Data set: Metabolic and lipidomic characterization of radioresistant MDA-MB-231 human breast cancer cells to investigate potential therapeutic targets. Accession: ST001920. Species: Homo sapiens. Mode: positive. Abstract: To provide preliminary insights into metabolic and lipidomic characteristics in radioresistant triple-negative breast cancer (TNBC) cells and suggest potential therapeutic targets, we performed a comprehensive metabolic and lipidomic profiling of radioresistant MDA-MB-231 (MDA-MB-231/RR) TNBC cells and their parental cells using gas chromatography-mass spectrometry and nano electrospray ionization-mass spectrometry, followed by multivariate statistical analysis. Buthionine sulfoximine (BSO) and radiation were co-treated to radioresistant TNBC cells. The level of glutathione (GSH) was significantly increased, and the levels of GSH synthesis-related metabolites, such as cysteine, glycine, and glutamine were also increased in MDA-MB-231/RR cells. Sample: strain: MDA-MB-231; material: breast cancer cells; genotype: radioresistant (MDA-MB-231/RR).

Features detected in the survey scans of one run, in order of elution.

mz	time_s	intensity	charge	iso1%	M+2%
804.6	89	2.4e4	1	62	-
1009.2	89	2.1e4	-	-	-
1014.6	89	2.0e4	-	-	-
734.6	89	2.0e4	-	-	-
822.8	89	1.9e4	-	-	-
563.0	89	1.9e4	-	-	-
782.6	89	1.8e4	-	-	-
732.5	89	3.2e4	-	-	-
1013.7	89	1.8e4	-	-	-
461.9	90	1.9e4	-	-	-
1014.4	90	1.7e4	-	-	-
761.7	90	3.3e4	1	45	-
758.6	90	3.0e4	-	-	-
595.4	90	2.1e4	-	-	-
821.2	90	1.7e4	-	-	-
784.3	90	1.7e4	-	-	-
1010.6	91	3.3e4	-	-	-
818.4	91	2.3e4	-	-	-
985.4	91	1.8e4	-	-	-
805.1	91	1.7e4	-	-	-
608.3	91	1.7e4	-	-	-
820.8	91	1.6e4	-	-	-
1014.2	91	1.8e4	-	-	-
821.3	91	1.6e4	-	-	-
532.1	91	2.1e4	-	-	-
1013.5	91	2.5e4	-	-	-
1010.3	91	2.5e4	-	-	-
808.6	91	1.9e4	-	-	-
1013.3	91	3.3e4	-	-	-
819.5	91	2.7e4	-	-	-
758.6	91	2.2e4	-	-	-
1009.6	91	2.0e4	-	-	-
815.7	91	1.6e4	-	-	-
508.6	91	2.3e4	-	-	-
802.2	92	3.4e4	-	-	-
804.1	92	3.1e4	-	-	-
1009.2	92	2.5e4	-	-	-
585.1	92	2.2e4	1	50	-
784.9	92	2.1e4	-	-	-
817.2	92	1.9e4	-	-	-
